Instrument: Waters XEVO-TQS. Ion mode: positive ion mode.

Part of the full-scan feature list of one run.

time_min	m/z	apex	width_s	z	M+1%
15.28	780.205	2.3e6	25	-	-
15.28	780.397	2.1e6	28	-	-
15.33	824.753	6.5e6	25	-	-
15.33	795.311	6.4e6	38	-	-
15.33	825.521	6.4e6	32	-	-
15.33	824.817	6.1e6	25	-	-
15.33	824.945	5.9e6	28	-	-
15.33	825.649	5.7e6	32	-	-
15.33	825.585	5.4e6	32	-	-
15.33	794.927	5.4e6	32	-	-
15.33	767.212	5.3e6	22	-	-
15.33	821.233	5.2e6	25	-	-
15.33	781.037	4.9e6	32	-	-
15.33	810.736	4.7e6	28	-	-
15.33	810.032	4.7e6	35	-	-
15.33	821.105	4.7e6	28	-	-
15.33	767.148	4.3e6	19	-	-
15.33	781.485	4.3e6	35	-	-
15.33	783.213	4.2e6	47	-	-
15.33	767.468	4.2e6	19	-	-
15.33	821.553	4.2e6	28	-	-
15.33	821.745	4.1e6	38	-	-
15.33	767.532	4.1e6	32	-	-
15.33	809.392	4.1e6	51	-	-
15.33	821.617	3.9e6	32	-	-
15.33	811.568	3.9e6	35	-	-
15.33	767.276	3.9e6	22	-	-
15.33	767.404	3.9e6	28	-	-
15.33	825.970	3.6e6	32	-	-
15.33	820.913	3.6e6	22	-	-
15.33	826.289	3.6e6	44	-	-
15.33	767.916	3.5e6	28	-	-
15.33	821.681	3.5e6	41	-	-
15.33	768.108	3.5e6	44	-	-
15.33	826.097	3.5e6	38	-	-
15.33	808.112	3.5e6	32	-	-
15.33	754.218	3.4e6	28	-	-
15.33	785.454	3.3e6	28	-	-
15.33	812.208	3.3e6	32	-	-
15.33	781.741	3.3e6	25	-	-
15.33	825.841	3.3e6	32	-	-
15.33	766.444	3.3e6	25	-	-
15.33	793.006	3.3e6	19	-	-
15.33	767.020	3.2e6	25	-	-
15.33	766.508	3.2e6	22	-	-
15.33	767.596	3.1e6	19	-	-
15.33	826.418	3.1e6	38	-	-
15.33	754.346	3.0e6	38	-	-
15.33	767.852	3.0e6	38	-	-
15.33	756.523	3.0e6	51	-	-
15.33	754.602	2.9e6	19	-	-
15.33	794.351	2.9e6	35	-	-
15.33	812.272	2.9e6	38	-	-
15.33	766.316	2.8e6	16	-	-
15.33	764.139	2.8e6	25	-	-
15.33	753.962	2.8e6	32	-	-
15.33	754.410	2.7e6	28	-	-
15.33	812.336	2.7e6	41	-	-
15.33	793.646	2.7e6	16	-	-
15.33	767.788	2.6e6	32	-	-
15.33	769.836	2.6e6	38	-	-
15.33	826.610	2.6e6	22	-	-
15.33	740.265	2.5e6	13	-	-
15.33	812.912	2.5e6	38	-	-
15.33	769.644	2.5e6	25	-	-
15.33	812.592	2.4e6	22	-	-
15.33	766.828	2.4e6	19	-	-
15.33	835.250	2.3e6	28	-	-
15.33	785.198	2.3e6	32	-	-
15.33	835.186	2.3e6	19	-	-
15.33	835.058	2.3e6	16	-	-
15.33	771.180	2.2e6	28	-	-
15.33	799.087	2.2e6	35	-	-
15.33	754.795	2.2e6	38	-	-
15.33	812.848	2.1e6	25	-	-
15.33	770.348	2.0e6	38	-	-
15.33	770.604	1.9e6	35	-	-
15.33	770.028	1.9e6	41	-	-
15.38	810.416	5.5e6	28	-	-
15.38	825.713	5.3e6	32	-	-
15.38	810.224	5.0e6	32	-	-
15.38	808.368	4.9e6	35	-	-
15.38	821.297	4.9e6	25	-	-
15.38	810.352	4.7e6	38	-	-
15.38	795.118	4.7e6	35	-	-
15.38	794.863	4.7e6	28	-	-
15.38	807.280	4.5e6	19	-	-
15.38	807.536	4.5e6	25	-	-
15.38	781.101	4.5e6	32	-	-
15.38	807.344	4.4e6	22	-	-
15.38	821.425	4.4e6	35	-	-
15.38	810.864	4.4e6	32	-	-
15.38	810.928	4.4e6	35	-	-
15.38	781.165	4.3e6	28	-	-
15.38	821.361	4.1e6	28	-	-
15.38	809.968	4.0e6	41	-	-
15.38	826.226	3.9e6	25	-	-
15.38	808.880	3.9e6	47	-	-
15.38	807.600	3.9e6	28	-	-
15.38	793.198	3.9e6	22	-	-
15.38	793.326	3.8e6	28	-	-
15.38	768.236	3.8e6	41	-	-
15.38	798.767	3.8e6	44	-	-
15.38	807.152	3.8e6	22	-	-
15.38	781.293	3.7e6	28	-	-
15.38	809.584	3.7e6	47	-	-
15.38	794.478	3.7e6	35	-	-
15.38	807.920	3.7e6	35	-	-
15.38	811.120	3.7e6	41	-	-
15.38	807.408	3.6e6	25	-	-
15.38	766.124	3.6e6	25	-	-
15.38	793.262	3.6e6	19	-	-
15.38	807.024	3.5e6	28	-	-
15.38	807.472	3.4e6	32	-	-
15.38	794.159	3.4e6	25	-	-
15.38	812.400	3.4e6	35	-	-
15.38	754.154	3.3e6	25	-	-
15.38	807.088	3.3e6	28	-	-
15.38	793.390	3.2e6	25	-	-
15.38	794.414	3.2e6	35	-	-
15.38	821.041	3.1e6	32	-	-
15.38	766.764	3.1e6	13	-	-
15.38	793.070	3.0e6	25	-	-
15.38	766.572	2.8e6	28	-	-
15.38	812.656	2.8e6	38	-	-
15.38	807.856	2.7e6	32	-	-
15.38	794.670	2.7e6	35	-	-
15.38	793.518	2.7e6	19	-	-
15.38	780.909	2.7e6	25	-	-
15.38	812.144	2.7e6	41	-	-
15.38	811.760	2.6e6	41	-	-
15.38	763.115	2.6e6	22	-	-
15.38	826.674	2.6e6	35	-	-
15.38	808.688	2.5e6	38	-	-
15.38	780.461	2.5e6	19	-	-
15.38	813.296	2.5e6	16	-	-
15.38	793.838	2.5e6	25	-	-
15.38	794.222	2.4e6	38	-	-
15.38	757.547	2.4e6	28	-	-
15.38	799.151	2.4e6	41	-	-
15.38	812.720	2.4e6	32	-	-
15.38	768.684	2.3e6	47	-	-
15.38	799.535	2.2e6	38	-	-
15.38	813.360	2.2e6	25	-	-
15.38	792.302	2.1e6	19	-	-
15.38	799.343	2.1e6	32	-	-
15.38	835.314	2.1e6	16	-	-
15.43	781.357	6.4e6	28	-	-
15.43	809.456	4.6e6	51	-	-
15.43	781.229	4.5e6	32	-	-
15.43	795.695	4.3e6	35	-	-
15.43	781.421	4.2e6	32	-	-
15.43	821.169	4.1e6	28	-	-
15.43	780.973	4.1e6	32	-	-
15.43	807.216	4.0e6	28	-	-
15.43	781.805	3.6e6	35	-	-
15.43	780.845	3.5e6	35	-	-
15.43	809.712	3.5e6	41	-	-
15.43	781.613	3.5e6	28	-	-
15.43	768.428	3.4e6	41	-	-
15.43	766.252	3.3e6	28	-	-
15.43	826.033	3.3e6	32	-	-
15.43	793.134	3.2e6	16	-	-
15.43	794.286	3.2e6	41	-	-
15.43	768.492	3.2e6	44	-	-
15.43	826.354	3.2e6	35	-	-
15.43	766.380	3.1e6	25	-	-
15.43	767.724	3.1e6	22	-	-
15.43	812.784	2.0e6	38	-	-
15.49	809.328	4.9e6	47	-	-
15.49	781.549	4.6e6	28	-	-
15.49	809.200	4.3e6	44	-	-
15.49	809.264	3.9e6	44	-	-
15.49	359.850	3.6e6	76	-	-
15.49	809.648	3.2e6	44	-	-
15.49	806.960	3.0e6	25	-	-
15.49	812.464	3.0e6	35	-	-
15.49	740.137	2.4e6	19	-	-
15.54	812.528	2.5e6	32	-	-
15.65	837.235	2.6e6	19	-	-
15.70	359.786	3.5e6	25	-	-
15.70	829.298	2.7e6	13	-	-
15.70	305.244	2.6e6	22	-	-
15.75	574.739	6.4e6	28	-	-
15.75	845.363	5.1e6	25	-	-
15.75	836.210	4.4e6	13	-	-
15.75	838.451	4.3e6	19	-	-
15.75	845.235	4.0e6	16	-	-
15.75	846.323	3.6e6	19	-	-
15.75	838.195	3.4e6	28	-	-
15.75	838.707	3.3e6	19	-	-
15.75	836.338	3.0e6	25	-	-
15.75	831.346	3.0e6	22	-	-
15.80	602.200	6.4e6	19	-	-
15.80	602.392	6.2e6	16	-	-
15.80	550.416	6.2e6	70	-	-
15.80	550.544	6.1e6	54	-	-
15.80	601.879	6.1e6	19	-	-
15.80	601.944	5.9e6	16	-	-
15.80	618.266	5.8e6	16	-	-
